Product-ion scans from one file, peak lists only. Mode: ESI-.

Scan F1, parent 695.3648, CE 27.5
59.013 (270)
61.987 (67)
71.013 (182)
89.023 (80)
101.023 (92)
113.023 (59)
117.034 (356)
119.049 (221)
133.028 (140)
135.044 (59)
145.029 (999)
161.023 (443)
163.039 (228)
179.034 (80)
467.280 (74)
471.312 (195)
485.291 (327)
533.240 (216)

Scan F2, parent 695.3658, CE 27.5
59.012 (111)
60.992 (34)
61.987 (66)
71.013 (84)
71.049 (202)
89.023 (45)
101.023 (42)
119.049 (35)
145.029 (66)
161.024 (43)
163.039 (37)
471.312 (332)
472.315 (50)
533.312 (153)
575.322 (184)
576.325 (36)
635.338 (42)
695.367 (999)

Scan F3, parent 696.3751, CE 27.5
61.987 (999)

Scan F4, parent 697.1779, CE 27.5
59.013 (999)
61.987 (27)
121.028 (27)

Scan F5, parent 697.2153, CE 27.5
59.012 (127)
61.987 (86)
71.012 (108)
109.029 (64)
113.023 (60)
117.033 (113)
119.049 (72)
133.029 (434)
135.044 (299)
137.024 (62)
145.028 (277)
146.032 (83)
161.023 (999)
162.027 (62)
163.039 (107)
179.034 (206)
181.050 (75)
323.077 (316)

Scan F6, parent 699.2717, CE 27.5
59.012 (142)
61.987 (21)
71.013 (210)
72.992 (60)
73.028 (64)
75.007 (524)
83.012 (30)
85.028 (91)
89.023 (70)
99.007 (55)
101.023 (136)
113.023 (85)
161.023 (29)
237.061 (186)
347.171 (28)
461.204 (33)
479.214 (56)
699.272 (999)

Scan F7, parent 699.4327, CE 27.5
59.013 (999)
61.987 (244)
71.013 (247)
73.028 (59)
83.013 (33)
85.028 (118)
89.023 (77)
95.013 (25)
99.008 (26)
101.023 (179)
113.023 (107)
161.024 (39)
161.045 (76)
489.323 (39)
639.411 (954)
640.415 (230)
683.395 (30)
699.429 (29)

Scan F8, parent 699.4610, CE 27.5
59.012 (146)
78.958 (385)
110.984 (239)
152.995 (123)
167.011 (141)
195.138 (181)
217.002 (102)
223.133 (98)
255.233 (999)
256.236 (86)
275.202 (84)
277.217 (58)
293.212 (995)
294.217 (98)
295.228 (217)
423.252 (73)
463.252 (150)
699.459 (372)

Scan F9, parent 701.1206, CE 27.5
59.013 (251)
71.013 (554)
72.992 (422)
75.007 (209)
85.028 (416)
89.023 (130)
99.007 (197)
101.023 (128)
103.003 (146)
113.023 (661)
151.003 (128)
175.024 (144)
193.035 (305)
271.025 (151)
299.020 (222)
314.043 (131)
331.046 (234)
351.057 (999)

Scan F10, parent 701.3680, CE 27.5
59.013 (252)
61.987 (376)
71.013 (194)
74.990 (68)
85.028 (79)
87.007 (60)
89.023 (107)
101.023 (139)
113.023 (81)
133.028 (65)
135.044 (48)
161.024 (140)
179.034 (64)
209.118 (125)
295.227 (50)
665.391 (999)
666.395 (221)
701.365 (380)

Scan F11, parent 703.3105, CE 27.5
59.012 (218)
61.987 (999)
71.012 (242)
78.958 (312)
109.065 (279)
163.112 (162)
171.101 (152)
207.102 (740)
209.118 (142)
223.133 (803)
225.113 (515)
413.233 (305)
461.202 (289)
649.321 (851)
650.326 (212)
667.333 (815)
668.337 (229)
703.314 (315)

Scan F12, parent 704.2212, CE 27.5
59.013 (71)
61.987 (999)
558.192 (29)

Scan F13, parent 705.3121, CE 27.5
59.013 (116)
61.987 (65)
71.013 (95)
85.028 (47)
89.023 (42)
101.023 (63)
113.023 (46)
117.034 (375)
119.049 (287)
133.029 (34)
145.029 (999)
146.032 (48)
161.024 (67)
163.039 (400)
209.118 (42)
501.322 (120)
627.376 (29)
705.315 (565)

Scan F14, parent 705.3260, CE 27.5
59.012 (149)
61.987 (772)
71.012 (84)
78.958 (68)
101.023 (82)
161.024 (82)
179.034 (71)
197.118 (128)
205.124 (46)
209.118 (999)
210.121 (70)
223.134 (529)
227.129 (248)
253.093 (111)
445.209 (88)
459.224 (63)
651.333 (75)
705.328 (259)

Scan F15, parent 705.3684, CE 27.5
59.013 (461)
61.987 (58)
71.013 (67)
83.049 (60)
85.028 (25)
89.023 (34)
101.023 (43)
113.023 (36)
161.023 (26)
163.112 (37)
165.127 (31)
171.102 (38)
201.112 (24)
209.118 (999)
210.121 (60)
227.128 (156)
253.093 (62)
439.320 (51)

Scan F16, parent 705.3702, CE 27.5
59.013 (71)
71.013 (23)
83.049 (48)
101.023 (34)
113.023 (31)
135.045 (21)
145.028 (32)
163.112 (36)
165.127 (30)
179.034 (23)
209.118 (999)
210.122 (73)
227.128 (140)
235.084 (20)
253.093 (53)

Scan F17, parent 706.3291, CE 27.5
61.987 (999)

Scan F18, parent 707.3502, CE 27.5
59.013 (365)
71.013 (233)
85.028 (56)
89.023 (199)
101.023 (148)
111.081 (109)
113.023 (96)
117.033 (102)
119.049 (78)
145.029 (288)
163.039 (120)
197.118 (545)
291.197 (157)
309.207 (999)
310.211 (86)
397.135 (260)
415.146 (335)
485.327 (169)

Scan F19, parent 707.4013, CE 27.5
59.013 (175)
61.987 (47)
71.012 (51)
101.023 (23)
117.034 (48)
119.049 (27)
145.029 (132)
163.039 (42)
171.102 (23)
209.118 (41)
421.312 (38)
441.338 (62)
457.333 (26)
467.316 (36)
485.327 (386)
486.331 (68)
503.338 (999)
504.341 (178)

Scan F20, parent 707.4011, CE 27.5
59.013 (917)
71.013 (361)
89.023 (333)
97.028 (133)
101.023 (281)
113.023 (164)
117.033 (188)
145.029 (568)
163.039 (139)
291.197 (418)
309.207 (999)
397.135 (418)
415.146 (391)
439.321 (144)
441.338 (419)
473.327 (748)
485.327 (273)
503.336 (132)

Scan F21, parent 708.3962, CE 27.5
59.013 (174)
61.987 (999)
71.012 (97)
85.028 (42)
101.023 (72)
113.023 (42)
119.049 (65)
134.036 (47)
160.016 (76)
163.039 (42)
175.039 (80)
193.050 (42)
485.330 (68)
486.333 (60)
487.343 (45)
503.338 (692)
504.340 (106)
708.391 (73)

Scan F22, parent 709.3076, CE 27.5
59.013 (106)
61.987 (36)
71.013 (55)
89.023 (42)
101.023 (35)
117.034 (36)
132.021 (219)
133.029 (37)
134.036 (434)
149.060 (42)
160.016 (916)
161.022 (62)
175.039 (811)
176.043 (48)
179.034 (28)
193.050 (340)
235.061 (34)
709.307 (999)

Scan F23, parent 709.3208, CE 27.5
59.013 (351)
61.987 (90)
71.012 (59)
78.958 (122)
101.023 (43)
160.016 (114)
175.039 (105)
179.034 (68)
209.118 (999)
210.121 (88)
227.128 (303)
253.093 (77)
337.093 (122)
445.208 (40)
469.332 (259)
487.343 (639)
488.347 (79)
709.318 (212)

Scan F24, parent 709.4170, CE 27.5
59.013 (354)
90.985 (75)
469.332 (73)
487.343 (999)
488.346 (199)

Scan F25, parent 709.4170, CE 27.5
59.013 (406)
61.987 (43)
487.343 (999)
488.346 (202)

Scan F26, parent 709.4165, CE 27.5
59.012 (509)
61.987 (197)
71.013 (111)
72.992 (63)
85.028 (47)
88.987 (88)
89.023 (51)
101.023 (98)
113.023 (64)
161.045 (51)
209.118 (186)
227.129 (59)
311.223 (83)
469.333 (153)
487.343 (999)
488.347 (155)
649.396 (186)
650.399 (46)

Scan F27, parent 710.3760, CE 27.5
59.013 (47)
61.987 (999)
487.343 (34)
488.347 (76)

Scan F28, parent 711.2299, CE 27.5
59.013 (126)
61.987 (140)
71.013 (99)
132.021 (84)
133.029 (486)
134.037 (146)
135.044 (308)
137.023 (177)
145.029 (155)
160.016 (205)
161.024 (999)
175.039 (237)
176.043 (85)
179.034 (194)
193.050 (115)
323.077 (279)
503.338 (136)
711.231 (503)

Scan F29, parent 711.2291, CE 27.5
59.012 (153)
61.987 (98)
71.013 (100)
109.028 (184)
132.021 (223)
134.036 (279)
136.016 (114)
145.029 (132)
151.039 (129)
160.016 (903)
161.023 (121)
175.039 (880)
179.034 (129)
181.050 (280)
193.050 (274)
337.093 (999)
503.337 (79)
711.228 (464)

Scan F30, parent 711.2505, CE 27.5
59.012 (306)
61.987 (106)
71.013 (234)
85.028 (75)
89.023 (137)
93.033 (694)
101.023 (139)
113.023 (94)
119.049 (111)
133.028 (90)
135.044 (94)
137.023 (999)
161.023 (165)
163.039 (103)
177.019 (76)
179.034 (84)
531.186 (127)
711.251 (190)

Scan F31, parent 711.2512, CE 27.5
59.012 (181)
71.013 (123)
85.028 (37)
89.023 (82)
93.033 (691)
101.023 (66)
113.023 (58)
133.029 (34)
135.044 (38)
137.023 (999)
138.027 (34)
161.024 (89)
177.019 (56)
179.034 (39)
187.112 (68)
393.155 (44)
531.187 (154)
711.251 (180)

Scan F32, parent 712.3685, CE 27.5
59.012 (23)
61.987 (999)
133.029 (56)
135.044 (37)
161.024 (143)
179.034 (23)
253.217 (27)
397.136 (20)
447.183 (30)
456.191 (26)
649.375 (210)
650.377 (56)

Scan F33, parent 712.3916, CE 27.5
61.987 (999)

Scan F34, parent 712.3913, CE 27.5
61.987 (999)

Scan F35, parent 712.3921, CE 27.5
61.987 (999)

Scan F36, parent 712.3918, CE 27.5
61.987 (999)

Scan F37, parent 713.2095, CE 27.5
59.013 (126)
61.987 (173)
71.013 (112)
113.023 (70)
121.028 (226)
123.008 (102)
137.023 (127)
149.024 (89)
153.055 (97)
179.034 (594)
181.014 (87)
182.021 (116)
197.045 (281)
209.045 (83)
326.065 (69)
341.088 (999)
342.091 (65)
713.208 (478)

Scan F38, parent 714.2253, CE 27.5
61.987 (999)

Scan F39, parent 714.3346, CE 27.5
61.987 (999)

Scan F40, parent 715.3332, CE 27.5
59.012 (37)
61.987 (221)
71.012 (49)
78.958 (28)
85.028 (29)
121.028 (48)
136.016 (838)
137.024 (31)
151.039 (999)
152.043 (37)
161.045 (28)
183.138 (34)
195.139 (36)
213.149 (377)
214.152 (30)
342.111 (43)
357.134 (808)
358.137 (79)

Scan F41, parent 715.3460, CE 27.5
59.012 (91)
61.987 (377)
71.012 (60)
71.049 (26)
89.023 (36)
101.023 (31)
113.023 (24)
137.023 (24)
161.024 (20)
437.306 (71)
455.316 (52)
499.305 (36)
517.317 (228)
518.318 (38)
679.369 (999)
680.373 (228)

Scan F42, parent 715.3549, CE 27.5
59.012 (88)
61.987 (275)
71.012 (39)
78.958 (68)
83.049 (29)
101.023 (43)
113.023 (29)
165.128 (38)
171.102 (33)
181.123 (31)
191.107 (42)
209.118 (999)
210.122 (64)
223.134 (31)
227.128 (105)
253.092 (63)
445.206 (54)
683.330 (41)

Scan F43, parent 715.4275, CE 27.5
59.013 (498)
61.987 (592)
71.013 (263)
73.028 (59)
83.013 (39)
85.028 (99)
89.023 (158)
101.023 (186)
113.023 (118)
117.034 (41)
119.034 (51)
119.049 (34)
145.029 (144)
161.024 (33)
161.045 (34)
655.406 (999)
656.410 (182)
683.247 (43)

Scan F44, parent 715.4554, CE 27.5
50.942 (295)
59.012 (290)
61.987 (433)
78.958 (779)
107.856 (288)
158.133 (291)
181.824 (336)
197.118 (454)
255.233 (999)
309.208 (451)
715.446 (579)

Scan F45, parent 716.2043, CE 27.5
61.987 (233)
71.012 (54)
85.028 (55)
113.023 (94)
123.044 (105)
133.029 (374)
135.044 (399)
150.031 (73)
151.039 (179)
161.024 (999)
162.027 (42)
179.034 (508)
459.149 (36)
487.146 (60)
621.183 (458)
622.184 (61)
653.208 (414)
654.211 (64)

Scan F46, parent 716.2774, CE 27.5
61.987 (999)
161.024 (21)

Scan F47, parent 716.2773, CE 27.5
61.987 (999)
161.024 (31)

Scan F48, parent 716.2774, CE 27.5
61.987 (999)
161.024 (21)

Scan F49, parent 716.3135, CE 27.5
61.987 (999)

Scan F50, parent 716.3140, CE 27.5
61.987 (999)

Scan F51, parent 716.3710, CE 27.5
61.987 (999)

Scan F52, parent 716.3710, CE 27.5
61.987 (999)

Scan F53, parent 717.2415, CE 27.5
59.013 (999)
61.987 (192)
481.117 (34)
496.138 (147)
497.144 (100)
498.153 (36)
510.154 (43)
511.160 (83)
512.170 (37)
513.180 (34)
544.160 (51)
567.188 (112)
571.183 (95)
599.214 (312)
600.217 (89)
657.221 (173)
658.224 (47)
717.242 (710)

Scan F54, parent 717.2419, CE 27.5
59.013 (989)
61.987 (999)
78.958 (35)
481.114 (36)
496.139 (121)
497.143 (40)
510.154 (53)
511.162 (83)
513.176 (34)
544.159 (41)
567.191 (96)
571.190 (72)
597.200 (36)
599.215 (281)
600.217 (53)
657.220 (153)
658.220 (46)
717.241 (722)

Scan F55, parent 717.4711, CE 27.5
81.808 (928)
117.969 (715)
238.104 (774)
717.466 (999)

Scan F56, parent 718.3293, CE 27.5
61.987 (999)
179.035 (21)

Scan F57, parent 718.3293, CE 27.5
61.987 (999)

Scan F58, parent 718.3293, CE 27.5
61.987 (999)

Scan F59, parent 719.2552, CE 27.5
59.013 (33)
71.012 (65)
85.028 (64)
89.023 (20)
95.013 (25)
113.023 (154)
132.020 (26)
133.029 (362)
135.044 (78)
161.024 (999)
162.027 (45)
179.034 (75)
187.076 (53)
202.063 (71)
231.102 (72)
557.224 (157)
558.227 (20)
719.255 (610)

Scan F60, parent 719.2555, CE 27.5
59.012 (41)
71.013 (62)
85.028 (76)
95.013 (29)
113.023 (126)
132.021 (35)
133.029 (483)
134.037 (89)
135.044 (549)
161.023 (999)
162.027 (41)
178.026 (40)
179.034 (922)
180.038 (36)
487.145 (162)
622.190 (117)
623.190 (27)
719.254 (160)

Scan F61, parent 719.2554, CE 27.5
59.013 (42)
71.013 (58)
85.028 (72)
95.013 (27)
113.023 (96)
132.021 (34)
133.029 (390)
134.037 (89)
135.044 (581)
161.024 (783)
162.027 (33)
178.026 (57)
179.034 (999)
180.037 (48)
251.056 (27)
487.146 (192)
622.190 (156)
719.254 (97)

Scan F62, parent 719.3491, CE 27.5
59.013 (218)
61.987 (999)
71.013 (393)
75.007 (227)
85.028 (110)
109.065 (134)
113.023 (153)
133.029 (398)
135.044 (367)
161.024 (835)
171.102 (246)
179.034 (710)
205.087 (132)
207.102 (292)
209.118 (648)
223.097 (218)
225.113 (222)
253.092 (136)

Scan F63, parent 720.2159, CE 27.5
59.013 (64)
61.987 (999)

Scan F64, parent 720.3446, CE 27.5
61.987 (999)
161.023 (22)

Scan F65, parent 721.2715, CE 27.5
59.013 (44)
71.013 (84)
85.028 (115)
89.023 (25)
95.013 (46)
113.023 (205)
132.021 (30)
133.029 (414)
135.044 (158)
159.044 (21)
161.024 (999)
162.027 (60)
179.034 (149)
201.092 (54)
527.213 (76)
689.245 (439)
690.249 (99)
721.268 (105)

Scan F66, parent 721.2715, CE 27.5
59.013 (44)
71.013 (84)
85.028 (115)
89.023 (25)
95.013 (46)
113.023 (205)
132.021 (30)
133.029 (414)
135.044 (158)
159.044 (21)
161.024 (999)
162.027 (60)
179.034 (149)
201.092 (54)
527.213 (76)
689.245 (439)
690.249 (99)
721.268 (105)

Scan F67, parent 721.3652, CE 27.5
59.013 (335)
61.987 (539)
71.013 (882)
101.023 (109)
109.065 (144)
113.023 (125)
133.029 (145)
135.044 (190)
161.023 (263)
163.111 (130)
171.102 (222)
179.034 (249)
207.102 (332)
209.118 (999)
225.113 (402)
227.128 (151)
253.093 (133)
689.341 (122)

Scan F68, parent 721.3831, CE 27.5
59.013 (114)
71.013 (57)
71.049 (29)
73.028 (65)
101.023 (35)
113.023 (24)
133.028 (50)
135.044 (47)
161.024 (104)
162.027 (26)
179.034 (73)
209.118 (24)
437.305 (86)
455.316 (64)
499.307 (44)
517.317 (129)
689.338 (23)
721.380 (999)

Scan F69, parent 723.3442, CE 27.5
59.012 (612)
61.987 (65)
71.013 (619)
73.028 (107)
83.013 (86)
85.028 (242)
87.007 (62)
89.023 (320)
95.012 (65)
101.023 (382)
113.023 (251)
119.034 (111)
145.028 (87)
161.045 (63)
501.322 (100)
561.291 (538)
562.293 (79)
723.345 (999)

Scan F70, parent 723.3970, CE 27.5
59.013 (281)
61.987 (37)
483.311 (71)
501.322 (999)
502.326 (173)

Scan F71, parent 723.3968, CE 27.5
55.018 (74)
59.013 (935)
61.987 (195)
71.013 (777)
73.028 (271)
83.013 (165)
85.028 (415)
89.023 (133)
99.008 (104)
101.023 (835)
113.023 (302)
161.045 (444)
501.322 (130)
601.374 (399)
619.385 (460)
620.388 (114)
663.375 (999)
664.378 (233)

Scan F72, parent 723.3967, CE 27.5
59.013 (308)
61.987 (21)
71.013 (41)
83.049 (23)
89.023 (25)
101.023 (38)
113.023 (35)
161.024 (27)
451.286 (49)
483.311 (99)
484.314 (20)
501.322 (999)
502.326 (177)
543.335 (24)

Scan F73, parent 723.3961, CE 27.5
59.013 (498)
61.987 (21)
71.013 (134)
83.049 (29)
85.028 (41)
89.023 (90)
101.023 (91)
113.023 (66)
119.034 (47)
161.045 (29)
405.279 (23)
457.332 (25)
483.311 (115)
484.314 (22)
501.322 (999)
502.326 (179)
561.292 (78)

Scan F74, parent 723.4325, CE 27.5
59.012 (32)
71.013 (23)
83.049 (45)
163.112 (34)
165.128 (23)
209.118 (999)
210.121 (55)
227.128 (105)
253.093 (80)
277.217 (497)
278.221 (38)

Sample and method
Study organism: Catalpa ovata
Acquired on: Q Exactive
Dataset: Reference metabolome of Catalpa ovata, several tissues, redundant spectra removed
